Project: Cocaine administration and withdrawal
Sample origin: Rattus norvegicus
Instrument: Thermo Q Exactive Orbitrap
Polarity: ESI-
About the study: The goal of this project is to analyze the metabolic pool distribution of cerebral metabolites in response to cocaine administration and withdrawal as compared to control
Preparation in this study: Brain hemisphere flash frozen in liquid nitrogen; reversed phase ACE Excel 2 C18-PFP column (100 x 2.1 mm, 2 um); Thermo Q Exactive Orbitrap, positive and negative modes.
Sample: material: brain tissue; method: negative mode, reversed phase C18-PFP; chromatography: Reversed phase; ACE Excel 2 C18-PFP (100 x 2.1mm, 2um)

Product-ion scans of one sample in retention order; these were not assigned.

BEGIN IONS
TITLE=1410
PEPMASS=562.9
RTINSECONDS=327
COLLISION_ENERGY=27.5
292.7 13
297.4 65
313.0 10
325.3 100
400.0 10
427.7 25
428.4 14
429.4 93
430.4 44
431.3 15
431.9 12
505.4 9
518.7 10
530.1 13
532.6 23
533.5 21
545.1 28
562.8 21
END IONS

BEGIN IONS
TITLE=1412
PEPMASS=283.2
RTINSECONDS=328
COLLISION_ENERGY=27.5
81.0 1
97.0 2
167.3 2
169.1 3
170.1 2
184.3 1
246.0 1
262.1 2
264.2 100
265.3 5
266.3 2
283.3 13
END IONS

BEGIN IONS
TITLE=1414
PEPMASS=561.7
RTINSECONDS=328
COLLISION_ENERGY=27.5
311.0 7
392.2 8
406.2 8
422.5 15
427.4 57
428.4 100
429.6 43
459.4 11
476.6 25
501.4 15
502.3 10
504.4 9
514.4 19
516.3 20
543.5 34
546.5 8
547.5 8
561.7 36
END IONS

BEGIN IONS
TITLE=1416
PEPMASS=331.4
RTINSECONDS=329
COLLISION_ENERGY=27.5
233.3 3
287.2 26
288.2 5
313.3 100
314.4 20
331.3 4
END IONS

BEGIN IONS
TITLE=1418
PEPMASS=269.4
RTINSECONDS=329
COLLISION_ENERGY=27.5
251.4 94
252.2 20
269.3 100
END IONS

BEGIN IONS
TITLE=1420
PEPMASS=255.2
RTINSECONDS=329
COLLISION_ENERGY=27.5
174.9 1
187.2 2
198.9 1
209.8 1
210.9 2
221.8 1
226.1 1
236.1 2
237.3 14
238.2 2
238.9 1
255.2 100
END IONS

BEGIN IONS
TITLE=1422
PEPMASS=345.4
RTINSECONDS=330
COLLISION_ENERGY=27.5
313.3 100
314.3 21
327.3 5
331.3 5
332.3 1
END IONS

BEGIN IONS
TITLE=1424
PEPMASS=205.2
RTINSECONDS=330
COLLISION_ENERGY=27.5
189.1 3
190.2 1
205.2 100
END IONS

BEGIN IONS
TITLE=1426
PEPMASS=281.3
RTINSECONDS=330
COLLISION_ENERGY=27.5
97.1 2
111.2 3
240.5 2
249.1 3
253.1 1
261.7 4
263.2 100
264.2 10
266.1 1
278.8 1
281.1 12
END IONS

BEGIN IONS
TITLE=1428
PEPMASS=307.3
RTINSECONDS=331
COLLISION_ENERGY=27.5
168.9 1
225.3 2
247.1 2
262.9 2
264.2 2
271.2 4
272.2 2
286.5 2
287.4 6
288.6 7
289.3 100
290.3 23
307.4 2
END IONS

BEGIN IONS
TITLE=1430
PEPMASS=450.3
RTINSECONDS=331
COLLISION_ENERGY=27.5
196.0 2
214.0 2
253.2 100
254.2 11
END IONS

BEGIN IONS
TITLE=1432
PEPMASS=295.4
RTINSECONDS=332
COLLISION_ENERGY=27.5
111.0 4
183.1 8
189.0 13
196.9 8
222.1 8
223.3 4
233.9 5
236.2 7
237.2 18
239.4 13
251.2 5
267.1 14
277.3 100
278.2 19
279.4 5
280.1 5
293.4 7
295.3 45
END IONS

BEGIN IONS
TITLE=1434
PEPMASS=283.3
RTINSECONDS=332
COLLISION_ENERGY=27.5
83.0 4
135.1 5
163.1 6
169.1 5
174.0 21
187.2 15
199.2 5
212.3 8
226.2 5
237.2 4
239.2 9
251.2 6
252.1 7
255.1 8
264.3 28
265.2 73
266.2 17
283.3 100
END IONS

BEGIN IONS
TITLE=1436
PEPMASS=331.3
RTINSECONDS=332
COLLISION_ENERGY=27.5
313.3 100
314.3 25
331.2 4
END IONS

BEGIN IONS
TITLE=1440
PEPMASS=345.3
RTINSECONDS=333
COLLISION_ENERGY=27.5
313.3 100
314.3 23
327.4 4
331.2 5
332.4 1
END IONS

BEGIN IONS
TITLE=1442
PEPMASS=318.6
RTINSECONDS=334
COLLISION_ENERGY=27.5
92.9 1
227.5 2
255.1 5
273.1 5
285.2 3
287.4 2
297.5 25
298.5 100
299.6 24
304.0 1
318.6 4
END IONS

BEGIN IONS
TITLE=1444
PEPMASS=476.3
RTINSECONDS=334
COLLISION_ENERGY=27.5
196.0 2
214.2 1
279.2 100
280.3 7
END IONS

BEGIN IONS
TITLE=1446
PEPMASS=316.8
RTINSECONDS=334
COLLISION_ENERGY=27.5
225.3 5
270.1 7
296.6 33
297.5 100
END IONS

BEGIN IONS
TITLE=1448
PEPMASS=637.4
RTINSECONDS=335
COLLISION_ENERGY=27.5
264.1 12
295.0 22
317.7 35
318.6 36
331.4 15
353.4 23
354.3 21
378.5 25
379.5 32
417.4 14
418.3 19
505.5 99
506.5 100
603.6 24
604.6 25
605.5 47
606.7 32
618.8 13
END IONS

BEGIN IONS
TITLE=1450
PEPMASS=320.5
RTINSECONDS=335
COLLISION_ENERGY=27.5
99.0 2
203.1 2
219.2 2
273.0 2
289.3 1
291.1 1
295.7 2
299.4 100
300.4 26
303.3 2
320.4 5
END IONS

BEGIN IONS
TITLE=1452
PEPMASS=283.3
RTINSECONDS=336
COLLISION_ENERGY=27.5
153.3 1
265.2 72
266.1 7
283.2 100
END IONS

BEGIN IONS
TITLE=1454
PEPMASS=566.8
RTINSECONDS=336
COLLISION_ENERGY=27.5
312.6 24
313.3 48
316.2 28
321.5 25
324.4 19
337.4 29
339.3 31
365.4 45
519.8 25
522.4 38
533.4 26
534.8 29
535.6 66
537.6 28
548.8 41
549.7 100
552.4 16
566.6 21
END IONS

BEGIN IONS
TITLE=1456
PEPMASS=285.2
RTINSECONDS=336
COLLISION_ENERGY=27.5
174.2 1
266.2 100
267.0 23
285.3 5
END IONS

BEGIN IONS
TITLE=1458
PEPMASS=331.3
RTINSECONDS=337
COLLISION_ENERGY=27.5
284.3 1
313.3 100
314.3 24
331.3 5
END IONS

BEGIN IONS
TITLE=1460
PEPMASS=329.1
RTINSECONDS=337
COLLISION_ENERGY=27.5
229.1 1
231.2 1
243.2 1
283.3 100
284.2 2
285.3 14
293.3 4
296.2 1
297.3 2
310.1 7
311.3 93
312.3 13
313.3 12
314.3 2
329.4 1
END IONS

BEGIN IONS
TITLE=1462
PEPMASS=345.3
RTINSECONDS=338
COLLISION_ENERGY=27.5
313.3 100
314.3 18
327.2 2
331.3 4
332.2 1
END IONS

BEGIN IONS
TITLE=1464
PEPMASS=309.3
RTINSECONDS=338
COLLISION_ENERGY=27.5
155.2 2
174.2 3
183.2 5
190.9 7
209.2 6
210.4 4
211.2 3
212.4 6
221.4 8
224.1 7
227.0 2
235.1 5
265.1 12
277.2 3
278.2 4
291.3 100
292.3 17
309.5 34
END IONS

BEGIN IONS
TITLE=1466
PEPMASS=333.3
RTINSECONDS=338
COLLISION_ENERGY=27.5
314.3 100
315.3 26
316.3 4
333.4 1
END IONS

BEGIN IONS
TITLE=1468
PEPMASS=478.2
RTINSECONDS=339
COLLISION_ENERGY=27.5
214.1 1
281.3 100
END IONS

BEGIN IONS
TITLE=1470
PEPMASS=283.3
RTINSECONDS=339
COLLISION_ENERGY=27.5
83.0 3
134.9 5
159.0 5
163.1 7
173.0 3
174.1 13
187.1 4
199.1 8
201.1 3
225.0 4
227.1 3
237.4 5
238.7 10
251.2 6
255.0 9
265.2 100
266.0 6
283.2 74
END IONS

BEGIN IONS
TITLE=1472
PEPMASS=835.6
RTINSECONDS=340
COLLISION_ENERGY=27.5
241.1 21
255.2 43
256.3 7
281.3 27
297.0 17
391.2 51
392.4 13
417.3 9
553.3 100
554.4 17
571.4 20
579.3 22
580.3 7
581.4 7
700.6 7
701.7 24
702.6 10
743.6 22
END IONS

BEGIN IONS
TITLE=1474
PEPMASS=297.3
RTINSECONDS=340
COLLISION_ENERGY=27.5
171.1 11
183.0 40
184.0 13
227.1 7
228.5 8
237.6 9
252.4 9
254.4 11
265.0 7
266.1 11
269.2 7
278.2 11
279.3 100
280.6 27
281.3 17
282.2 19
294.2 12
297.2 40
END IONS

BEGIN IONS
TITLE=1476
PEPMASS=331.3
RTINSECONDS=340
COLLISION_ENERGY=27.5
313.3 100
314.3 19
331.3 4
END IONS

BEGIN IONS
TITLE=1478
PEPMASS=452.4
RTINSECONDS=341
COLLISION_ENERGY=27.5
196.0 2
214.0 2
255.2 100
256.2 11
END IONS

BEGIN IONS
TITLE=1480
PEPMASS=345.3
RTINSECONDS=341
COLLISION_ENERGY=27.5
313.3 100
314.3 13
327.3 1
331.3 4
END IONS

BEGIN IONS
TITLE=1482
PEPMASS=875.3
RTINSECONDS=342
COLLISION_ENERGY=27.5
571.4 2
597.4 1
728.5 4
739.6 1
741.7 100
742.7 57
743.7 26
812.7 1
813.6 3
814.7 1
825.9 2
837.5 1
END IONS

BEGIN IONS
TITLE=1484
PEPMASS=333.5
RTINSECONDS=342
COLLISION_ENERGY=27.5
314.3 100
315.3 24
316.3 4
333.4 1
END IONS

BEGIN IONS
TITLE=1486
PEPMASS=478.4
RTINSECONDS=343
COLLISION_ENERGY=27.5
196.1 1
281.3 100
282.3 5
END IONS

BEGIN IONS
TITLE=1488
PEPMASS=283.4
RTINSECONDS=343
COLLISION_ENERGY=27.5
83.0 9
135.0 16
160.9 7
163.1 10
174.0 49
174.9 6
187.2 12
188.1 5
189.2 10
199.1 26
200.1 5
226.2 13
253.2 5
263.2 6
264.2 7
265.2 100
266.3 10
283.4 28
END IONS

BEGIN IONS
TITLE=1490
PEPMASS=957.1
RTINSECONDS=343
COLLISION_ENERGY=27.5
281.3 11
478.3 100
END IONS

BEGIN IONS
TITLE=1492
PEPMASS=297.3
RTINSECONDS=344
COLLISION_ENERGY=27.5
171.3 6
183.1 19
184.0 7
202.0 4
215.1 3
229.2 4
241.2 6
252.3 9
253.2 8
265.2 9
269.2 7
278.6 9
279.2 100
280.4 26
281.1 10
282.6 8
294.4 4
297.3 63
END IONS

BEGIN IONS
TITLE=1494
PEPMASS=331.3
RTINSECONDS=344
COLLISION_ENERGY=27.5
313.2 100
314.3 24
331.2 5
END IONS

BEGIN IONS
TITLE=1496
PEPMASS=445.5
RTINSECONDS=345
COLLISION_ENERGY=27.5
191.0 11
192.1 2
295.3 5
313.3 100
314.3 23
331.3 4
415.4 35
416.4 13
427.3 15
428.3 5
END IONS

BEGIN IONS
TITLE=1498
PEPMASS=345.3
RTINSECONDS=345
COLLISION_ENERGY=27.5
313.3 100
314.3 22
327.2 1
331.2 5
332.4 1
END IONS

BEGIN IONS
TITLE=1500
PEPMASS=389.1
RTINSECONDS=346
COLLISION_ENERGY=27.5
147.1 1
243.3 1
271.2 3
297.2 100
315.1 80
END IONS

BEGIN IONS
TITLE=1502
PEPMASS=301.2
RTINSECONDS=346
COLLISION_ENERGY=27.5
203.2 6
227.0 2
257.2 100
283.2 4
END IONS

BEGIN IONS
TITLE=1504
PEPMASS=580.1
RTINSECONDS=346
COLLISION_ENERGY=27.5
433.4 100
459.4 7
518.2 6
561.7 1
END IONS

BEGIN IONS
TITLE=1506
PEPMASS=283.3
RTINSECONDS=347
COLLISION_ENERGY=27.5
82.9 16
109.0 10
135.1 16
159.1 13
161.2 7
163.1 10
173.3 10
174.0 73
175.2 7
185.1 6
187.2 25
189.1 15
199.1 34
255.2 6
263.2 9
265.1 100
266.2 16
281.2 6
END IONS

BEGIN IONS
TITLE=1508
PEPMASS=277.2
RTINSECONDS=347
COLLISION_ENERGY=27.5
178.0 1
179.1 5
205.0 3
206.1 2
233.1 100
234.3 4
247.4 1
248.4 1
257.2 6
259.2 30
260.3 2
261.2 1
275.1 5
END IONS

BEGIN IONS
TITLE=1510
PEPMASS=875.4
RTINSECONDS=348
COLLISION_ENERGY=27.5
712.4 1
713.6 1
714.5 1
728.6 10
741.7 100
742.7 54
743.6 19
754.5 2
813.2 1
813.9 1
825.8 4
END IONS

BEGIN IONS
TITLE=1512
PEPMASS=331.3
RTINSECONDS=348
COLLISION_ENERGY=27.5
313.3 100
314.3 23
331.3 5
END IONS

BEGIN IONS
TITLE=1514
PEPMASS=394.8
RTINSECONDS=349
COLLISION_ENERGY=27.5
249.2 6
267.4 7
277.2 11
320.6 17
331.2 7
334.9 9
338.2 100
339.2 24
350.5 21
351.2 71
362.1 7
363.2 32
365.7 6
366.3 46
371.6 8
376.2 25
377.4 31
379.7 9
END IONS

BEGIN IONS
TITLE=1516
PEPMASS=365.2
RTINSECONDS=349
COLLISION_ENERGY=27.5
273.1 100
291.2 36
END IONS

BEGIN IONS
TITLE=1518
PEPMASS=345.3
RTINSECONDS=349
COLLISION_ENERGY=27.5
313.3 100
314.3 17
327.3 1
331.3 4
END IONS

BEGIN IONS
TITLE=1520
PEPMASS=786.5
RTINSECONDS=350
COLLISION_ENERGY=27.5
281.3 7
417.3 21
418.2 1
435.3 4
699.4 100
700.5 7
END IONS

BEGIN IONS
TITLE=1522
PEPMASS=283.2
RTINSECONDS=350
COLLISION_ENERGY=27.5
135.0 16
150.1 6
170.8 6
174.1 17
175.3 5
183.3 5
187.2 16
189.1 8
209.2 12
214.0 6
227.3 6
239.3 10
252.2 8
253.0 9
264.6 19
265.3 100
281.2 5
283.4 79
END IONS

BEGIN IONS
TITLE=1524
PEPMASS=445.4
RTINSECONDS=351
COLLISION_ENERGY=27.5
191.0 10
192.1 1
295.3 5
313.2 100
314.3 24
331.2 4
332.4 1
415.4 36
416.4 12
427.3 15
428.3 5
END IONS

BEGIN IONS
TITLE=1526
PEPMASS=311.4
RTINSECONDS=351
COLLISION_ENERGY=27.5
123.2 3
183.0 44
183.8 7
185.1 5
197.0 4
198.0 12
235.4 2
247.2 19
249.3 3
264.4 3
278.2 2
279.2 4
280.2 2
291.1 3
293.2 100
294.3 32
295.0 3
311.2 41
END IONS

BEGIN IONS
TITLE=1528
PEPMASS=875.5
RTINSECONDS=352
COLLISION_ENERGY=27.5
568.5 2
712.4 7
713.6 3
714.6 4
728.6 13
741.6 100
742.8 60
743.7 27
744.9 2
754.7 2
813.7 4
814.4 2
825.7 3
832.3 3
833.2 1
853.4 2
END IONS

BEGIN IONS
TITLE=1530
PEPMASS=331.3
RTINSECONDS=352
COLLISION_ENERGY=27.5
313.2 100
314.3 16
331.3 3
END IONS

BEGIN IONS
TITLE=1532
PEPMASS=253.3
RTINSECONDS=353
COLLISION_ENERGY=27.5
94.9 1
111.0 1
152.9 1
177.0 1
209.1 1
233.3 1
235.3 20
236.2 5
253.2 100
END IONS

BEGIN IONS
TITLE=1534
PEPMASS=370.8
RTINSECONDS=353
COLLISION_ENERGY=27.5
227.2 17
253.2 9
254.9 30
295.0 17
309.2 8
311.4 35
312.3 31
313.2 19
325.4 17
326.4 49
327.1 21
336.3 14
350.2 7
351.3 20
352.3 43
353.3 62
354.3 100
355.2 24
END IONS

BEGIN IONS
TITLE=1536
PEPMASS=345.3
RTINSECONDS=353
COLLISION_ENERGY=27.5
313.2 100
314.2 22
327.3 2
331.3 5
332.3 1
END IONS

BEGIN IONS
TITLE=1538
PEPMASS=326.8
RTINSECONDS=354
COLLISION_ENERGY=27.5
182.9 6
184.0 3
185.1 2
191.1 1
207.1 2
213.0 2
263.0 1
281.2 4
282.2 1
283.3 17
291.2 6
294.2 2
297.2 2
308.3 6
309.3 100
310.5 1
311.4 2
325.2 11
END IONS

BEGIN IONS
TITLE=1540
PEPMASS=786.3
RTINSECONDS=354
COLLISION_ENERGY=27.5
281.2 8
337.4 1
417.3 17
435.2 4
699.5 100
END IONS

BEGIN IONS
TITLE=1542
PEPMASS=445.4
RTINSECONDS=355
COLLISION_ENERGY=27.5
191.1 11
192.1 1
295.3 5
313.3 100
314.3 24
331.3 3
332.4 1
415.4 35
416.4 11
427.4 12
428.4 5
END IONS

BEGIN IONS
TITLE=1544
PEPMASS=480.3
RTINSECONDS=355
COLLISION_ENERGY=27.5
255.3 1
409.3 100
421.3 2
423.5 10
424.3 57
425.3 2
437.4 3
END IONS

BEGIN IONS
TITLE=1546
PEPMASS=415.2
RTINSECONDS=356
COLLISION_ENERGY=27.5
217.1 1
269.2 2
279.2 1
281.4 1
297.3 12
323.2 93
341.2 100
371.2 27
397.3 2
END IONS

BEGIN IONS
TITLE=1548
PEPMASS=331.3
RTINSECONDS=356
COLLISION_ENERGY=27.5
313.4 100
314.3 16
331.3 4
END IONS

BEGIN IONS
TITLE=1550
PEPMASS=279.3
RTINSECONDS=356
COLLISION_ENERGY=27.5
83.0 1
96.8 2
177.3 2
179.3 2
205.4 1
206.5 2
232.9 1
234.2 8
235.2 1
243.1 2
248.3 1
259.2 4
261.2 100
262.2 14
265.2 2
276.2 2
279.1 3
END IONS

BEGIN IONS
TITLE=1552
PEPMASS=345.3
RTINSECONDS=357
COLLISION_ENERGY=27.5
313.4 100
314.3 13
327.2 2
331.3 4
END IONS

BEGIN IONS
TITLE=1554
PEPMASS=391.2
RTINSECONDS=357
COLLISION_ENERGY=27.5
147.0 1
245.3 1
273.2 2
299.2 100
317.2 43
END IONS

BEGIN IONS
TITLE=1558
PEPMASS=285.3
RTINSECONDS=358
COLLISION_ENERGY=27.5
82.9 4
109.0 5
123.0 6
137.1 3
149.1 3
159.0 7
161.0 5
163.1 3
174.1 85
175.1 8
189.1 12
201.2 15
205.1 4
255.2 5
265.2 9
267.1 100
268.2 20
283.3 4
END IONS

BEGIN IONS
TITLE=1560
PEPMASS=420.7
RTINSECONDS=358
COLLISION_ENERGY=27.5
322.2 5
327.3 12
328.3 7
329.2 15
330.2 9
344.2 11
345.3 16
347.3 6
348.2 8
375.4 6
376.9 9
387.2 22
388.2 15
389.2 19
391.4 6
393.6 4
401.2 20
403.3 100
END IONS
